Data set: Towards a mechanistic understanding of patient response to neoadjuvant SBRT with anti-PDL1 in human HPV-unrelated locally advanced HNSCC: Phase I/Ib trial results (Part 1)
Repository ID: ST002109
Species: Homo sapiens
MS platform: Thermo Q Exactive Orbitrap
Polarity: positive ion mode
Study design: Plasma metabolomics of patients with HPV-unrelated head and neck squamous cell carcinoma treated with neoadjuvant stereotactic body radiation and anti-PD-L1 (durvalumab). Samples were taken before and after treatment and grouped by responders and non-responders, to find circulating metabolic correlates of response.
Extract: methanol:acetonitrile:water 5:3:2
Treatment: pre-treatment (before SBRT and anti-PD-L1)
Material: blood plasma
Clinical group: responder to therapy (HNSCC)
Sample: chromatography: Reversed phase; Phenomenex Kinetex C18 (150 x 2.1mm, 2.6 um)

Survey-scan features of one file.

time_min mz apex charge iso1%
1.33 75.056 2.0e5 - -
1.33 97.515 2.4e4 - -
1.34 128.107 1.5e5 - -
1.34 100.511 2.4e4 - -
1.35 207.054 4.8e4 - -
1.35 174.128 2.9e4 - -
1.35 149.940 2.7e4 - -
1.35 132.004 2.4e4 - -
1.35 149.045 1.2e5 - -
1.35 81.018 5.2e4 - -
1.35 185.154 3.6e4 - -
1.35 172.170 2.9e4 - -
1.35 194.081 2.6e4 - -
1.35 109.029 2.6e4 - -
1.35 129.091 2.3e4 - -
1.35 221.117 2.3e4 - -
1.36 149.023 3.6e5 - -
1.36 279.159 2.8e5 - -
1.36 167.055 2.2e5 - -
1.36 283.263 1.2e5 - -
1.36 390.111 7.4e4 - -
1.36 657.226 4.6e4 - -
1.36 197.154 3.8e4 - -
1.36 205.016 3.8e4 - -
1.36 207.033 3.4e4 - -
1.36 197.117 3.2e4 - -
1.36 594.158 3.1e4 - -
1.36 200.201 3.0e4 - -
1.36 213.148 3.0e4 - -
1.36 174.953 2.9e4 - -
1.36 539.145 2.8e4 - -
1.36 227.164 2.8e4 - -
1.36 266.139 2.5e4 - -
1.36 168.055 2.5e4 - -
1.36 188.128 2.4e4 - -
1.36 193.122 2.3e4 - -
1.36 185.081 2.3e4 - -
1.36 196.097 2.2e4 - -
1.36 163.112 2.1e4 - -
1.36 117.960 2.1e4 - -
1.37 79.019 2.7e5 - -
1.37 346.009 2.0e5 - -
1.37 88.024 2.0e5 - -
1.37 159.969 1.5e5 - -
1.37 128.019 1.2e5 - -
1.37 200.972 1.2e5 - -
1.37 533.938 1.0e5 - -
1.37 230.070 1.0e5 - -
1.37 117.055 8.4e4 - -
1.37 100.025 7.2e4 - -
1.37 127.076 6.2e4 - -
1.37 174.034 4.5e4 - -
1.37 245.034 3.3e4 - -
1.37 75.101 3.2e4 - -
1.37 195.061 3.0e4 - -
1.37 107.086 2.6e4 - -
1.37 192.050 2.5e4 - -
1.37 155.975 2.5e4 - -
1.37 112.062 2.2e4 - -
1.37 214.093 3.2e4 - -
1.37 138.091 3.0e4 - -
1.37 104.031 2.9e4 - -
1.37 342.015 2.6e4 - -
1.37 133.097 2.1e4 - -
1.38 97.515 2.2e4 - -
1.38 135.081 7.5e4 - -
1.38 110.547 3.9e4 - -
1.38 94.066 3.1e4 - -
1.38 83.038 3.0e4 - -
1.38 131.070 2.9e4 - -
1.38 153.074 2.6e4 - -
1.38 67.055 2.6e4 - -
1.39 105.061 3.6e4 - -
1.40 185.983 3.3e4 - -
1.40 153.055 2.3e4 - -
1.40 110.072 2.3e4 - -
1.41 169.035 2.4e4 - -
1.41 191.076 1.8e4 - -
1.42 828.785 2.6e4 - -
1.43 141.983 2.2e4 - -
1.45 147.056 6.9e4 - -
1.45 187.133 3.1e4 - -
1.45 536.165 2.5e4 - -
1.45 192.050 2.4e4 - -
1.45 611.165 2.4e4 - -
1.45 411.093 2.3e4 - -
1.46 184.097 3.1e4 - -
1.46 194.081 2.3e4 - -
1.46 163.112 2.2e4 - -
1.46 241.179 2.2e4 - -
1.47 127.058 2.3e4 - -
1.47 118.032 2.3e4 - -
1.47 154.967 2.0e4 - -
1.48 208.039 3.1e4 - -
1.48 162.007 2.7e4 - -
1.48 658.225 2.2e4 - -
1.48 221.117 2.1e4 - -
1.49 132.004 2.1e4 - -
1.50 510.862 7.7e4 - -
1.50 613.164 2.5e4 - -
1.50 172.170 2.5e4 - -
1.50 611.166 2.4e4 - -
1.50 211.133 1.9e4 - -
1.50 159.102 1.8e4 - -
1.51 263.149 2.2e4 - -
1.51 141.102 2.0e4 - -
1.52 110.072 2.6e4 - -
1.54 130.159 2.0e4 - -
1.54 594.157 2.8e4 - -
1.54 180.990 2.7e4 - -
1.54 164.071 2.5e4 - -
1.55 168.102 2.5e4 - -
1.55 362.983 2.8e4 - -
1.55 128.082 2.2e4 - -
1.56 380.010 3.4e4 - -
1.56 263.149 2.5e4 - -
1.56 331.284 2.4e4 - -
1.57 75.045 2.6e4 - -
1.57 227.164 3.3e4 - -
1.57 99.014 2.6e4 - -
1.57 181.026 2.0e4 - -
1.58 197.117 2.4e4 - -
1.59 157.083 1.2e5 - -
1.59 698.728 7.9e4 - -
1.59 185.023 4.1e4 - -
1.59 138.066 3.6e4 - -
1.59 162.998 3.3e4 - -
1.59 159.065 2.7e4 - -
1.59 347.012 2.7e4 - -
1.59 130.077 2.6e4 - -
1.59 73.029 2.5e4 - -
1.59 107.086 2.3e4 - -
1.59 595.136 2.2e4 - -
1.59 153.055 2.2e4 - -
1.60 139.982 1.6e5 - -
1.60 116.002 4.7e4 - -
1.60 130.967 4.4e4 - -
1.60 110.072 2.8e4 - -
1.60 143.082 2.8e4 - -
1.60 135.117 2.8e4 - -
1.60 109.065 2.7e4 - -
1.60 162.112 2.5e4 - -
1.60 121.101 2.5e4 - -
1.60 193.122 2.4e4 - -
1.60 192.050 2.4e4 - -
1.60 71.050 2.2e4 - -
1.60 196.097 2.4e4 - -
1.61 315.093 6.2e4 - -
1.61 109.522 3.1e4 - -
1.61 188.128 3.0e4 - -
1.61 185.081 2.7e4 - -
1.61 536.164 2.6e4 - -
1.62 505.907 3.2e5 1 13
1.62 464.131 1.3e5 - -
1.62 128.951 1.0e5 - -
1.62 176.972 9.1e4 - -
1.62 658.740 6.9e4 - -
1.62 268.978 5.2e4 - -
1.62 139.112 5.2e4 - -
1.62 235.071 4.3e4 - -
1.62 482.154 4.0e4 - -
1.62 167.977 3.1e4 - -
1.62 342.015 2.7e4 - -
1.62 153.998 2.6e4 - -
1.62 466.129 2.4e4 - -
1.62 113.108 2.0e4 - -
1.62 186.956 1.1e5 - -
1.62 111.541 5.7e4 - -
1.62 88.113 3.5e4 - -
1.62 359.028 2.5e4 - -
1.62 119.082 2.2e4 - -
1.63 141.983 2.7e4 - -
1.63 121.040 4.0e4 - -
1.63 131.070 3.0e4 - -
1.63 269.247 2.7e4 - -
1.64 158.961 3.0e5 - -
1.64 171.993 9.8e4 - -
1.64 114.972 5.9e4 - -
1.64 148.977 5.2e4 - -
1.64 111.985 3.2e4 - -
1.65 156.966 2.8e4 - -
1.65 828.785 2.5e4 - -
1.66 481.157 6.0e4 - -
1.66 714.702 4.7e4 - -
1.66 331.284 2.5e4 - -
1.66 237.221 2.5e4 - -
1.66 194.117 1.1e5 - -
1.66 241.104 4.3e4 - -
1.66 213.148 3.7e4 - -
1.66 364.370 3.7e4 - -
1.66 669.702 2.4e4 - -
1.67 130.123 3.4e4 - -
1.67 281.247 3.4e4 - -
1.67 682.751 3.2e4 - -
1.67 225.185 2.7e4 - -
1.67 85.048 2.1e4 - -
1.67 205.086 7.5e4 - -
1.68 247.129 1.9e5 - -
1.68 480.157 1.6e5 - -
1.68 356.384 1.3e5 - -
1.68 232.154 9.4e4 - -
1.68 182.081 9.3e4 - -
1.68 731.703 7.6e4 - -
1.68 228.232 4.6e4 - -
1.68 375.139 4.2e4 - -
1.68 739.756 4.0e4 - -
1.68 712.752 3.7e4 - -
1.68 292.913 3.4e4 - -
1.68 632.191 3.2e4 - -
1.68 211.169 2.9e4 - -
1.68 185.081 2.5e4 - -
1.68 668.175 2.3e4 - -
1.69 759.697 6.8e4 - -
1.69 333.155 6.5e4 - -
1.69 152.128 6.2e4 - -
1.69 447.117 4.8e4 - -
1.69 297.242 3.9e4 - -
1.69 122.097 3.5e4 - -
1.69 207.033 3.3e4 - -
1.69 172.206 2.7e4 - -
1.69 201.148 2.6e4 - -
1.69 115.039 1.7e5 - -
1.69 539.867 1.3e5 - -
1.69 117.091 1.2e5 - -
1.69 168.077 6.0e4 - -
1.69 263.149 3.7e4 - -
1.69 522.840 3.6e4 - -
1.69 594.155 3.5e4 - -
1.69 184.097 3.4e4 - -
1.69 632.240 3.4e4 - -
1.69 264.090 3.1e4 - -
1.69 197.117 2.9e4 - -
1.70 368.393 8.7e4 - -
1.70 253.216 3.3e4 - -
1.70 702.750 2.6e4 - -
1.70 633.752 2.5e5 - -
1.70 243.099 2.1e5 - -
1.70 641.737 9.5e4 - -
1.70 192.053 7.3e4 - -
1.70 269.211 5.4e4 - -
1.70 196.126 4.7e4 - -
1.70 677.783 4.4e4 - -
1.70 199.133 4.0e4 - -
1.70 172.170 3.3e4 - -
1.71 674.833 3.0e5 1 21
1.71 318.959 2.8e5 - -
1.71 233.055 2.8e5 - -
1.71 674.808 2.0e5 - -
1.71 646.801 1.3e5 - -
1.71 401.994 1.2e5 - -
1.71 687.865 8.0e4 - -
1.71 634.251 6.8e4 - -
1.71 444.857 6.0e4 - -
1.71 673.847 5.0e4 - -
1.71 596.767 4.8e4 - -
1.71 196.097 4.7e4 - -
1.71 326.866 4.6e4 - -
1.71 445.862 4.5e4 - -
1.71 632.223 4.2e4 - -
1.71 689.807 4.0e4 - -
1.71 673.813 2.7e5 - -
1.71 359.903 1.7e5 - -
1.71 520.780 1.6e5 - -
1.71 280.129 1.5e5 - -
1.71 388.405 1.2e5 - -
1.71 685.090 9.8e4 - -
1.71 625.762 8.8e4 - -
1.71 347.379 8.5e4 - -
1.71 126.092 8.4e4 - -
1.71 446.120 7.1e4 - -
1.71 95.061 6.3e4 - -
1.71 667.176 5.0e4 - -
1.71 69.560 4.6e4 - -
1.71 125.108 3.9e4 - -
1.71 642.236 3.6e4 - -
1.72 520.530 2.0e5 - -
1.72 622.986 1.4e5 - -
1.72 143.073 1.0e5 - -
1.72 537.149 8.8e4 - -
1.72 765.839 8.0e4 - -
1.72 241.074 4.9e4 - -
1.72 111.044 3.4e5 - -
1.72 118.065 2.9e5 - -
1.72 794.840 2.8e5 1 23
1.72 281.113 2.7e5 - -
1.72 147.065 2.7e5 - -
1.72 144.081 2.6e5 - -
1.72 651.005 2.5e5 - -
1.72 132.081 2.2e5 - -
1.72 629.195 2.1e5 1 61
1.72 375.878 1.7e5 2 38
1.72 256.175 1.5e5 - -
1.72 237.087 1.2e5 - -
1.72 206.095 1.2e5 - -
1.72 170.060 1.1e5 - -
1.72 399.894 1.0e5 - -
1.72 203.091 6.9e4 - -
1.72 241.216 5.7e4 - -
1.72 359.028 3.8e4 - -
1.73 389.111 3.0e5 - -
1.73 178.134 2.9e5 - -
1.73 229.118 2.1e5 - -
1.73 254.196 1.6e5 - -
1.73 231.120 1.4e5 - -
1.73 130.065 1.2e5 - -
1.73 133.086 1.2e5 - -
1.73 769.351 1.1e5 - -
1.73 89.060 1.1e5 - -
1.73 299.061 1.0e5 - -
1.73 703.212 6.1e4 - -
1.73 149.071 5.6e4 - -
1.73 538.147 5.3e4 - -
1.73 374.098 3.9e4 - -
1.73 283.175 3.6e5 - -
1.73 840.759 3.1e5 3 139
1.73 223.118 2.7e5 - -
1.73 618.343 2.2e5 2 63
1.73 245.100 1.9e5 - -
1.73 621.237 1.8e5 - -
1.73 115.076 1.7e5 - -
1.73 841.762 1.6e5 - -
1.73 197.129 1.3e5 - -
1.73 314.181 1.1e5 - -
1.73 99.081 7.8e4 - -
1.73 173.079 7.4e4 - -
1.73 236.149 5.6e4 - -
1.73 233.138 4.8e4 - -
1.74 151.097 3.2e5 - -
1.74 334.140 3.2e5 - -
1.74 488.878 2.6e5 - -
1.74 199.988 2.6e5 - -
1.74 270.191 2.5e5 - -
1.74 158.003 2.4e5 - -
1.74 158.118 2.4e5 - -
1.74 313.085 2.2e5 - -
1.74 179.128 2.2e5 - -
1.74 135.102 2.1e5 - -
1.74 201.109 2.0e5 - -
1.74 355.070 1.9e5 - -
1.74 327.201 1.9e5 - -
1.74 304.175 1.7e5 - -
1.74 259.079 1.6e5 - -
1.74 89.507 1.5e5 - -
1.74 582.207 1.5e5 1 43
1.74 224.186 1.5e5 - -
1.74 199.097 1.4e5 - -
1.74 137.988 1.3e5 - -
1.74 69.046 1.1e5 - -
1.74 249.054 1.1e5 - -
1.74 110.522 1.0e5 - -
1.74 262.038 9.4e4 - -
1.74 103.051 9.4e4 - -
1.74 195.993 9.2e4 - -
1.74 656.226 9.1e4 - -
1.74 171.993 9.0e4 - -
1.74 241.104 8.3e4 - -
1.74 109.522 8.2e4 - -
1.74 100.113 7.8e4 - -
1.74 168.066 7.5e4 - -
1.74 169.977 7.2e4 - -
1.74 143.070 6.8e4 - -
1.74 81.071 6.8e4 - -
1.74 227.983 6.8e4 - -
1.74 143.997 6.7e4 - -
1.74 73.066 6.5e4 - -
1.74 177.112 6.3e4 - -
1.74 157.084 6.1e4 - -
1.74 127.112 5.2e4 - -
1.74 190.993 5.0e4 - -
1.74 150.128 4.7e4 - -
1.74 94.547 4.6e4 - -
1.74 174.128 4.3e4 - -
1.74 684.202 3.8e4 - -
1.75 227.175 3.6e5 - -
1.75 123.041 3.0e5 - -
1.75 143.040 2.8e5 - -
1.75 88.076 2.7e5 - -
1.75 81.521 2.4e5 - -
1.75 125.986 2.1e5 - -
1.75 151.035 2.1e5 - -
1.75 245.186 2.1e5 - -
1.75 112.018 1.9e5 - -
1.75 156.991 1.8e5 - -
1.75 102.536 1.8e5 - -
1.75 346.009 1.8e5 - -
1.75 298.222 1.7e5 - -
1.75 97.992 1.6e5 - -
1.75 219.123 1.4e5 - -
1.75 153.091 1.4e5 - -
1.75 223.988 1.4e5 - -
1.75 508.188 1.3e5 - -
1.75 171.035 1.3e5 - -
1.75 164.067 1.3e5 - -
1.75 159.084 1.3e5 - -
1.75 124.087 1.3e5 - -
1.75 155.107 1.3e5 - -
1.75 145.035 1.2e5 - -
1.75 173.081 1.2e5 - -
1.75 143.107 1.1e5 - -
1.75 215.016 1.1e5 - -
